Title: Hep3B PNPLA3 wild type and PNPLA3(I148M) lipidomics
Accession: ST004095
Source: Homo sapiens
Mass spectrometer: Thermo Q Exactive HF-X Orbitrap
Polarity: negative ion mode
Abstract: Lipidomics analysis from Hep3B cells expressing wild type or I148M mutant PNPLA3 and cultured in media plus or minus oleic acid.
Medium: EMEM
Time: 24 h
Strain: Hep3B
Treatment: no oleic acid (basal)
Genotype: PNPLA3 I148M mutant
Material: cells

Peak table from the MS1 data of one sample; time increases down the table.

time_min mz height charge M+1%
21.84 705.713 1.2e5 1 52
21.84 498.153 7.1e4 1 39
21.84 242.995 5.7e4 - -
21.84 376.904 5.7e4 - -
21.84 439.889 4.6e4 - -
21.84 469.426 4.2e4 - -
21.84 497.458 4.1e4 - -
21.84 739.719 4.0e4 - -
21.86 761.776 7.4e4 - -
21.86 435.894 6.5e4 - -
21.86 789.807 5.4e4 - -
21.86 735.723 4.1e4 - -
21.86 394.892 3.9e4 - -
21.87 332.922 1.4e5 - -
21.87 241.996 1.1e5 2 30
21.87 747.760 6.2e4 1 62
21.89 691.697 1.3e5 1 49
21.89 719.729 8.4e4 1 49
21.89 559.440 6.7e4 1 42
21.89 734.748 6.1e4 - -
21.89 775.791 5.8e4 1 50
21.89 1123.936 5.1e4 1 59
21.90 402.985 2.1e5 - -
21.90 334.997 2.0e5 - -
21.90 238.932 1.7e5 - -
21.90 1013.876 1.4e5 1 65
21.90 773.643 6.7e4 1 48
21.90 767.750 4.3e4 - -
21.92 374.907 1.6e5 - -
21.93 444.891 4.2e4 - -
21.95 453.926 4.7e4 - -
21.96 296.893 1.1e5 - -
21.96 214.348 7.5e4 - -
21.96 430.928 5.0e4 - -
21.98 504.937 3.5e5 1 11
21.98 274.977 2.5e5 - -
21.98 348.954 6.8e4 - -
21.98 407.169 6.5e4 - -
21.98 352.988 4.0e4 - -
21.99 300.975 2.1e5 - -
